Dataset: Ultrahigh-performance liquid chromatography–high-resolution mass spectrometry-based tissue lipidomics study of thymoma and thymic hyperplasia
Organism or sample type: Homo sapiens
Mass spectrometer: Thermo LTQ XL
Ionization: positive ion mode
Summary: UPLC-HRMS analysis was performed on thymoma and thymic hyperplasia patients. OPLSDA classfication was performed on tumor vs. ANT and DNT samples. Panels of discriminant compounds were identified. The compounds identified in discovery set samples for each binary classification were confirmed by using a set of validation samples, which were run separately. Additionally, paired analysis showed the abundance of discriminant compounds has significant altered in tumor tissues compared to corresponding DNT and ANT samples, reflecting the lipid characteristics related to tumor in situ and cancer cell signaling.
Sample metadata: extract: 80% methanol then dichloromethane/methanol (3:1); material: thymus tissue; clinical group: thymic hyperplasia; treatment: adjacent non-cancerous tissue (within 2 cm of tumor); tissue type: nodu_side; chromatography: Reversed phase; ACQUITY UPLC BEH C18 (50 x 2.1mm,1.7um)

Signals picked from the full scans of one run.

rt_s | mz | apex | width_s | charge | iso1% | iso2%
987 | 825.694 | 4.8e4 | 7 | 1 | 56 | 22
987 | 842.672 | 2.1e4 | 7 | - | - | -
987 | 205.188 | 9.0e3 | 5 | - | - | -
988 | 198.302 | 3.6e4 | 5 | - | - | -
988 | 1187.051 | 1.3e4 | 13 | 1 | 100 | -
988 | 211.692 | 1.3e4 | 11 | - | - | -
988 | 121.120 | 1.0e4 | 9 | - | - | -
988 | 211.943 | 8.9e3 | 5 | - | - | -
989 | 823.747 | 6.4e4 | 8 | 1 | 20 | -
989 | 898.739 | 5.6e4 | 4 | 1 | 63 | -
989 | 872.593 | 2.2e4 | 7 | 3 | 83 | -
989 | 872.558 | 1.7e4 | 5 | 3 | 187 | -
989 | 1142.367 | 1.3e4 | 10 | - | - | -
990 | 873.832 | 4.8e4 | 8 | 1 | 33 | -
990 | 901.826 | 4.4e4 | 12 | - | - | -
990 | 873.872 | 2.5e4 | 10 | - | - | -
990 | 218.446 | 2.3e4 | 12 | - | - | -
990 | 224.699 | 2.1e4 | 10 | - | - | -
990 | 873.887 | 1.9e4 | 12 | - | - | -
990 | 846.837 | 1.6e4 | 11 | - | - | -
990 | 873.515 | 1.5e4 | 4 | - | - | -
990 | 873.626 | 1.4e4 | 8 | - | - | -
990 | 873.085 | 1.3e4 | 10 | 2 | 96 | -
990 | 850.762 | 1.2e4 | 7 | - | - | -
990 | 873.611 | 1.1e4 | 12 | 3 | 92 | -
990 | 873.055 | 8.9e3 | 7 | - | - | -
991 | 873.693 | 4.5e4 | 10 | 1 | 38 | -
991 | 218.196 | 4.2e4 | 10 | 2 | 23 | -
991 | 873.854 | 4.0e4 | 10 | - | - | -
991 | 903.808 | 3.8e4 | 11 | - | - | -
991 | 873.897 | 2.4e4 | 5 | - | - | -
991 | 873.643 | 2.3e4 | 4 | - | - | -
991 | 855.745 | 2.2e4 | 7 | - | - | -
991 | 914.791 | 2.1e4 | 11 | 1 | 69 | -
991 | 929.837 | 1.9e4 | 5 | - | - | -
991 | 881.758 | 1.7e4 | 4 | - | - | -
991 | 873.931 | 1.6e4 | 4 | - | - | -
991 | 982.820 | 1.5e4 | 13 | - | - | -
991 | 873.040 | 1.5e4 | 8 | - | - | -
991 | 618.396 | 1.3e4 | 15 | - | - | -
991 | 224.950 | 1.2e4 | 9 | - | - | -
991 | 218.321 | 1.1e4 | 8 | - | - | -
991 | 601.479 | 9.1e3 | 7 | - | - | -
991 | 903.738 | 8.2e4 | 15 | 1 | 58 | 21
991 | 920.716 | 5.4e4 | 13 | 1 | 28 | -
991 | 198.305 | 5.1e4 | 10 | - | - | -
991 | 200.175 | 3.6e4 | 9 | - | - | -
991 | 384.337 | 3.2e4 | 40 | - | - | -
991 | 874.739 | 2.9e4 | 4 | - | - | -
991 | 872.544 | 2.1e4 | 5 | 3 | 140 | -
991 | 966.241 | 1.7e4 | 17 | - | - | -
991 | 956.863 | 1.6e4 | 9 | - | - | -
991 | 929.821 | 1.4e4 | 12 | - | - | -
991 | 917.800 | 1.4e4 | 16 | - | - | -
991 | 911.788 | 1.4e4 | 16 | - | - | -
991 | 873.165 | 1.4e4 | 4 | 2 | 142 | -
991 | 846.632 | 1.4e4 | 10 | - | - | -
991 | 1008.836 | 1.2e4 | 17 | - | - | -
991 | 283.548 | 1.0e4 | 14 | - | - | -
991 | 244.191 | 9.3e3 | 30 | - | - | -
992 | 872.861 | 6.2e4 | 8 | 1 | 63 | -
992 | 873.842 | 4.0e4 | 7 | 1 | 40 | -
992 | 872.675 | 3.9e4 | 10 | - | - | -
992 | 898.876 | 3.3e4 | 8 | - | - | -
992 | 898.709 | 3.0e4 | 9 | 1 | 71 | -
992 | 898.850 | 3.0e4 | 7 | 1 | 59 | -
992 | 384.332 | 2.2e4 | 12 | - | - | -
992 | 872.632 | 2.1e4 | 6 | - | - | -
992 | 898.686 | 2.1e4 | 7 | - | - | -
992 | 1043.836 | 1.8e4 | 12 | 1 | 63 | -
992 | 200.173 | 1.6e4 | 10 | - | - | -
992 | 784.729 | 1.1e4 | 12 | - | - | -
992 | 283.839 | 1.1e4 | 13 | - | - | -
993 | 872.873 | 3.8e4 | 12 | - | - | -
993 | 898.891 | 1.9e4 | 13 | - | - | -
993 | 898.907 | 1.8e4 | 10 | 1 | 46 | -
993 | 873.903 | 1.7e4 | 10 | - | - | -
993 | 942.810 | 1.5e4 | 7 | - | - | -
993 | 429.368 | 1.0e4 | 36 | - | - | -
993 | 315.509 | 1.0e4 | 17 | - | - | -
993 | 898.648 | 1.0e4 | 12 | - | - | -
993 | 940.805 | 9.4e3 | 10 | - | - | -
994 | 919.713 | 8.0e4 | 14 | - | - | -
994 | 198.307 | 4.7e4 | 6 | - | - | -
994 | 900.824 | 3.7e4 | 12 | - | - | -
994 | 898.665 | 1.4e4 | 10 | - | - | -
994 | 941.835 | 1.2e4 | 9 | - | - | -
994 | 436.341 | 1.1e4 | 12 | - | - | -
994 | 283.283 | 9.2e3 | 13 | - | - | -
994 | 104.115 | 9.0e3 | 12 | - | - | -
995 | 898.856 | 1.7e4 | 4 | - | - | -
995 | 384.325 | 1.1e4 | 25 | - | - | -
996 | 872.925 | 1.3e4 | 4 | - | - | -
997 | 846.719 | 1.3e4 | 5 | - | - | -
998 | 898.752 | 3.1e4 | 7 | - | - | -
998 | 221.060 | 1.2e4 | 12 | - | - | -
998 | 977.835 | 9.2e3 | 11 | - | - | -
998 | 380.315 | 9.0e3 | 5 | - | - | -
999 | 873.744 | 3.5e4 | 6 | - | - | -
999 | 979.850 | 9.4e3 | 6 | - | - | -
999 | 102.757 | 6.6e4 | 8 | - | - | -
999 | 782.723 | 5.7e4 | 15 | 1 | 57 | -
999 | 102.869 | 3.7e4 | 5 | - | - | -
999 | 914.815 | 3.2e4 | 10 | - | - | -
999 | 102.981 | 2.1e4 | 14 | - | - | -
999 | 929.755 | 1.3e4 | 5 | 1 | 67 | -
999 | 945.730 | 1.3e4 | 5 | 1 | 79 | -
999 | 265.196 | 1.1e4 | 19 | - | - | -
999 | 485.466 | 1.0e4 | 10 | - | - | -
999 | 708.510 | 1.0e4 | 9 | - | - | -
999 | 423.305 | 9.9e3 | 7 | - | - | -
999 | 978.847 | 9.3e3 | 8 | - | - | -
999 | 299.306 | 9.1e3 | 5 | - | - | -
999 | 273.254 | 9.0e3 | 8 | - | - | -
1000 | 912.800 | 2.7e4 | 9 | 1 | 87 | -
1000 | 205.086 | 8.9e3 | 6 | - | - | -
1001 | 976.830 | 1.4e4 | 13 | - | - | -
1003 | 849.827 | 1.7e4 | 11 | - | - | -
1004 | 843.685 | 1.3e4 | 13 | - | - | -
1005 | 848.734 | 5.0e4 | 12 | 1 | 77 | -
1005 | 901.754 | 4.0e4 | 9 | 1 | 57 | -
1005 | 848.698 | 2.4e4 | 4 | - | - | -
1005 | 827.710 | 2.0e4 | 12 | 1 | 71 | -
1005 | 875.164 | 1.8e4 | 6 | 2 | 117 | -
1005 | 918.810 | 1.8e4 | 14 | - | - | -
1005 | 931.840 | 1.7e4 | 14 | - | - | -
1006 | 905.824 | 3.6e4 | 14 | - | - | -
1006 | 200.176 | 3.6e4 | 5 | - | - | -
1006 | 875.934 | 2.3e4 | 5 | - | - | -
1006 | 273.494 | 2.1e4 | 42 | - | - | -
1006 | 857.761 | 2.0e4 | 7 | - | - | -
1006 | 212.196 | 1.7e4 | 12 | - | - | -
1006 | 875.180 | 1.5e4 | 6 | - | - | -
1006 | 875.614 | 1.5e4 | 14 | 3 | 154 | -
1006 | 221.916 | 1.1e4 | 6 | - | - | -
1006 | 212.447 | 9.6e3 | 11 | - | - | -
1007 | 283.742 | 7.2e4 | 14 | - | - | -
1007 | 218.700 | 5.5e4 | 11 | - | - | -
1007 | 875.858 | 5.4e4 | 10 | 1 | 46 | -
1007 | 903.841 | 5.1e4 | 10 | - | - | -
1007 | 874.569 | 3.6e4 | 5 | - | - | -
1007 | 218.950 | 2.9e4 | 11 | - | - | -
1007 | 225.203 | 2.5e4 | 12 | - | - | -
1007 | 338.331 | 2.3e4 | 13 | - | - | -
1007 | 874.457 | 1.8e4 | 10 | 2 | 148 | -
1007 | 1045.853 | 1.8e4 | 12 | 1 | 77 | -
1007 | 875.140 | 1.8e4 | 4 | 2 | 104 | -
1007 | 855.735 | 1.7e4 | 12 | - | - | -
1007 | 875.091 | 1.6e4 | 11 | - | - | -
1007 | 618.390 | 1.6e4 | 12 | - | - | -
1007 | 339.334 | 1.5e4 | 7 | - | - | -
1007 | 959.883 | 1.5e4 | 7 | - | - | -
1007 | 225.454 | 1.5e4 | 11 | - | - | -
1007 | 901.670 | 1.4e4 | 4 | - | - | -
1007 | 241.562 | 1.2e4 | 17 | - | - | -
1007 | 429.340 | 1.1e4 | 8 | - | - | -
1007 | 294.577 | 1.0e4 | 13 | - | - | -
1007 | 601.464 | 9.8e3 | 15 | - | - | -
1007 | 840.748 | 9.3e3 | 8 | - | - | -
1007 | 793.208 | 9.0e3 | 22 | - | - | -
1008 | 905.754 | 7.6e4 | 17 | 1 | 62 | 22
1008 | 930.837 | 6.4e4 | 15 | - | - | -
1008 | 198.304 | 6.3e4 | 6 | - | - | -
1008 | 875.944 | 2.7e4 | 7 | - | - | -
1008 | 338.328 | 2.6e4 | 9 | - | - | -
1008 | 874.541 | 2.3e4 | 9 | 2 | 67 | -
1008 | 966.233 | 2.1e4 | 13 | - | - | -
1008 | 601.488 | 1.7e4 | 9 | - | - | -
1008 | 944.826 | 1.5e4 | 13 | 1 | 76 | -
1008 | 875.225 | 1.4e4 | 6 | - | - | -
1008 | 198.386 | 1.3e4 | 12 | - | - | -
1008 | 315.507 | 1.2e4 | 12 | - | - | -
1008 | 360.362 | 1.1e4 | 14 | - | - | -
1008 | 874.916 | 5.4e4 | 8 | 1 | 60 | 22
1008 | 200.177 | 3.9e4 | 6 | - | - | -
1008 | 900.867 | 3.5e4 | 8 | 1 | 81 | -
1008 | 874.687 | 3.3e4 | 13 | 3 | 80 | -
1008 | 874.600 | 2.4e4 | 9 | 3 | 175 | -
1008 | 800.698 | 2.3e4 | 14 | - | - | -
1008 | 429.442 | 2.2e4 | 29 | - | - | -
1008 | 900.938 | 2.1e4 | 6 | - | - | -
1008 | 874.515 | 1.9e4 | 7 | 2 | 140 | -
1008 | 798.747 | 1.7e4 | 12 | - | - | -
1008 | 848.856 | 1.6e4 | 11 | - | - | -
1008 | 875.040 | 1.5e4 | 5 | 2 | 85 | -
1008 | 919.815 | 1.1e4 | 15 | - | - | -
1009 | 875.745 | 7.8e4 | 9 | - | - | -
1009 | 921.729 | 5.6e4 | 15 | 1 | 63 | -
1009 | 869.701 | 3.4e4 | 17 | 1 | 48 | -
1009 | 874.928 | 2.7e4 | 9 | - | - | -
1009 | 874.984 | 2.6e4 | 9 | - | - | -
1009 | 875.058 | 2.1e4 | 8 | - | - | -
1009 | 875.681 | 2.0e4 | 10 | - | - | -
1009 | 875.109 | 1.3e4 | 12 | - | - | -
1010 | 853.726 | 5.8e4 | 16 | 1 | 57 | -
1010 | 198.305 | 5.5e4 | 19 | - | - | -
1010 | 874.899 | 5.0e4 | 12 | 1 | 64 | -
1010 | 874.667 | 4.9e4 | 11 | - | - | -
1010 | 900.926 | 2.5e4 | 8 | - | - | -
1010 | 874.971 | 1.8e4 | 4 | - | - | -
